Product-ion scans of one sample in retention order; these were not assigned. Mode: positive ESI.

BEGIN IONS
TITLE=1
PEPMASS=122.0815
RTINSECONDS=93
106.028 16
80.049 100
78.984 13
78.034 41
END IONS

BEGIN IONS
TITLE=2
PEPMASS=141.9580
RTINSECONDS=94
99.081 61
84.081 100
83.049 20
58.065 18
END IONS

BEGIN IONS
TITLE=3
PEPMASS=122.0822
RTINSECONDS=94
80.049 100
78.985 14
78.034 39
END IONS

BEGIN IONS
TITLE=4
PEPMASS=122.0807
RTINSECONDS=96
106.029 19
96.044 13
80.049 100
78.034 50
END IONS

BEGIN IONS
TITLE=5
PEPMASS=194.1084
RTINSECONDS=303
173.049 8
155.038 13
154.075 7
145.071 56
136.065 100
127.060 37
118.054 14
116.050 5
115.008 12
96.997 15
96.034 3
78.023 3
59.049 5
56.965 7
END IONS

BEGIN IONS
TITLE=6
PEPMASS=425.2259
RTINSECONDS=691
425.225 100
END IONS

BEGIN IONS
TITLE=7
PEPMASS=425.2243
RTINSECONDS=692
425.225 100
END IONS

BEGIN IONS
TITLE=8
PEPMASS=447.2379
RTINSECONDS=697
447.239 100
END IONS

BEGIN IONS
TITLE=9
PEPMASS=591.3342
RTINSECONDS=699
591.334 100
591.299 17
END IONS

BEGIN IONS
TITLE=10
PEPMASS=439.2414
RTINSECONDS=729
439.240 100
199.133 7
END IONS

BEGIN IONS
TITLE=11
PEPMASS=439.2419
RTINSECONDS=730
439.241 100
199.133 11
END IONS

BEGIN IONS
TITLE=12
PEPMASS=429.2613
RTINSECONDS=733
429.262 100
199.133 20
109.101 8
89.060 5
END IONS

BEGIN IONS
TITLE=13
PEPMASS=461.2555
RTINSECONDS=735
461.254 100
199.133 14
END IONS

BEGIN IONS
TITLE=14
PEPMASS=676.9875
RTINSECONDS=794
352.985 19
351.991 8
350.988 100
349.996 11
348.991 96
274.980 12
272.982 16
115.086 3
END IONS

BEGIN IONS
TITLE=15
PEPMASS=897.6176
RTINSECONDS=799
449.310 8
448.305 24
432.308 12
431.298 27
430.295 100
415.303 6
414.300 27
413.287 5
412.285 13
355.264 9
337.252 9
319.242 4
225.164 4
213.164 8
211.148 5
171.117 4
159.116 5
145.101 4
133.101 4
107.085 4
95.085 4
76.039 5
END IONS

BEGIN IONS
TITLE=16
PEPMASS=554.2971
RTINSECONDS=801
554.298 100
215.128 10
END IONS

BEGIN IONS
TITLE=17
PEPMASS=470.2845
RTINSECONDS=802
470.288 100
395.255 2
END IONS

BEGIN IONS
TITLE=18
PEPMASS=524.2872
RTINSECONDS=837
524.288 100
215.127 9
199.133 22
END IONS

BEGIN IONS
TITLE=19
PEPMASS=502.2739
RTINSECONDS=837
502.274 100
215.127 10
199.132 22
148.004 13
109.101 5
END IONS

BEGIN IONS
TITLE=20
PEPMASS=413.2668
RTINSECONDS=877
413.267 100
355.264 2
END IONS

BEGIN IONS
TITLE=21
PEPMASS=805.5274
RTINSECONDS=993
805.528 100
578.524 7
307.263 6
END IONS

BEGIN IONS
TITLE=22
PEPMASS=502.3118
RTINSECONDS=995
502.311 100
500.795 10
500.296 14
307.263 5
END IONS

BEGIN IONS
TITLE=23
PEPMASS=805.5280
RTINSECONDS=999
805.528 100
578.520 5
307.264 3
END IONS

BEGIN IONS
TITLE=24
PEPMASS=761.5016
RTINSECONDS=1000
761.502 100
702.469 4
END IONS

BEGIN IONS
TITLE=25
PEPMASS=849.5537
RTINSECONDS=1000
849.554 100
847.565 4
END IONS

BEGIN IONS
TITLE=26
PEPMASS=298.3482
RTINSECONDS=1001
298.348 100
74.097 42
END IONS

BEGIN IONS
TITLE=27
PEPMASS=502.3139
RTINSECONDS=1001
502.312 100
307.265 3
END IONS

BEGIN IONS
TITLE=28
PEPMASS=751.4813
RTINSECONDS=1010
751.481 100
751.387 5
END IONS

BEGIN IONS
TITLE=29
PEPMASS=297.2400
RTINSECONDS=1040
297.241 100
74.096 39
END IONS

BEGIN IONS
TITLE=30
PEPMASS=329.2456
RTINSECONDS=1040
329.246 12
327.382 100
326.379 3
END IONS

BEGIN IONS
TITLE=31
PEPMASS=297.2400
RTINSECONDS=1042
297.241 100
74.096 17
END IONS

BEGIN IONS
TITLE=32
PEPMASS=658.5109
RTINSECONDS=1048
421.281 5
420.277 16
395.266 7
394.263 25
378.251 3
377.255 11
376.252 47
158.029 3
157.036 3
156.033 100
138.022 45
95.086 4
81.070 3
67.054 2
END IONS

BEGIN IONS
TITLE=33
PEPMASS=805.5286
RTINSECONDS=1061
805.528 100
578.522 13
226.084 5
END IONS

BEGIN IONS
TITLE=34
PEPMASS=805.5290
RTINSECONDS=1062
805.528 100
579.522 5
578.521 14
END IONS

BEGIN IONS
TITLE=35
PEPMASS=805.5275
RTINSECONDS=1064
805.527 100
578.519 6
577.519 3
226.083 2
END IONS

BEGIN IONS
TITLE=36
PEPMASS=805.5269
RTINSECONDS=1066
805.528 100
578.520 8
226.084 4
END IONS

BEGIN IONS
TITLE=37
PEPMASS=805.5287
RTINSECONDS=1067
805.527 100
578.521 8
226.084 4
END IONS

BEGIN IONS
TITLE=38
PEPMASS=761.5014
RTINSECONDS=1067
761.501 100
703.472 6
702.471 10
END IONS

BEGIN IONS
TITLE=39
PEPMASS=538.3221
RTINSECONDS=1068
538.322 100
227.201 5
END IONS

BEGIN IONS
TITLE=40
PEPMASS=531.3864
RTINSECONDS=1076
531.387 84
340.294 4
339.290 22
195.003 100
83.085 3
END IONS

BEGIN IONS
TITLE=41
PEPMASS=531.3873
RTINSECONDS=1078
531.387 100
339.289 24
195.003 90
END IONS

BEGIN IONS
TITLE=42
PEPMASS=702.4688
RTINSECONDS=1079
702.472 100
421.221 3
420.216 25
END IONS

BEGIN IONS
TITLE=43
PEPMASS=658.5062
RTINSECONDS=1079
421.281 3
420.279 15
395.267 5
394.263 27
377.255 9
376.252 48
158.028 4
157.036 4
156.033 100
138.022 35
95.086 3
81.070 3
END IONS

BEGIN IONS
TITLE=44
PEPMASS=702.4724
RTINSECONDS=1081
702.471 100
421.218 5
420.215 21
END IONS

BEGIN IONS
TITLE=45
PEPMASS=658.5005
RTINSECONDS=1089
421.281 4
420.278 17
395.266 6
394.263 30
377.255 11
376.252 53
158.029 4
157.036 4
156.033 100
140.018 2
138.022 40
95.086 3
81.070 2
69.069 2
67.055 2
END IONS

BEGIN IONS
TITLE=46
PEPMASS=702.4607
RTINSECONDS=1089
563.503 15
421.219 19
420.216 100
END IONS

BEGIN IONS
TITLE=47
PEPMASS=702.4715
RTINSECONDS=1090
702.471 100
421.218 4
420.215 23
END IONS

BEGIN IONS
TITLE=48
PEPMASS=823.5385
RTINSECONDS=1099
823.539 100
248.067 1
END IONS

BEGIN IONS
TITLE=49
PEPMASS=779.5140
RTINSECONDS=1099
779.513 100
END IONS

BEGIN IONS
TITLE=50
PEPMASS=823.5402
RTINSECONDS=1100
823.540 100
END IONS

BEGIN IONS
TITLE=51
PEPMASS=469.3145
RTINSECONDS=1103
469.313 100
467.792 5
467.290 13
END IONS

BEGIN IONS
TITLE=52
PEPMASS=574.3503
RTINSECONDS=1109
574.351 100
199.133 6
END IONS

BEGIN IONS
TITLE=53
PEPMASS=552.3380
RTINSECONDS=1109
552.338 100
227.202 5
END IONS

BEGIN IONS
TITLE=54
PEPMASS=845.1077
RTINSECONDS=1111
845.108 100
184.074 5
END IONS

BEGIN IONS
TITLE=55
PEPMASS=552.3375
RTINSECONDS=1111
552.339 100
227.201 5
199.134 4
END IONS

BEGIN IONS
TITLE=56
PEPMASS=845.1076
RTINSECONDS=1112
845.107 100
184.074 4
END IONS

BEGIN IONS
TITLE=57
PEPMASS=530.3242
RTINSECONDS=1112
530.324 100
END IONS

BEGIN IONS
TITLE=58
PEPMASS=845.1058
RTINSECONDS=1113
845.108 100
184.073 7
END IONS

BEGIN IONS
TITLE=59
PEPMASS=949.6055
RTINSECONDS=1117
949.606 100
947.623 4
END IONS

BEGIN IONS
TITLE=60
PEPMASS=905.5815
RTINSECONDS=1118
905.581 100
702.471 6
226.953 10
90.977 5
END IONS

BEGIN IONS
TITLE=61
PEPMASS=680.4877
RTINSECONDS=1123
680.488 37
443.263 13
442.260 48
425.254 10
424.250 55
418.245 5
417.249 20
416.244 100
399.237 10
398.233 63
178.015 60
160.004 14
END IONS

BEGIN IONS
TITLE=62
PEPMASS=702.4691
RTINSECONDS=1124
702.471 100
563.498 2
421.219 4
420.216 23
226.952 3
END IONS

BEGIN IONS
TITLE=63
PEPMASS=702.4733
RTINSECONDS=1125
702.471 100
563.501 3
421.218 3
420.216 24
END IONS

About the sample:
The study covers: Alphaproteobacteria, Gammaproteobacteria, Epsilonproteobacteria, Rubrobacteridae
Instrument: maXis
Run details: extract: acetone extract of biomass; material: bacterial cells; method: C18 reversed phase, positive ESI, maXis QToF
Data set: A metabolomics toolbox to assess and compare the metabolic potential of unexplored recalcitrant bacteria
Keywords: recalcitrant bacteria, marine bacteria, soil bacteria, novel bacteria species
Accession: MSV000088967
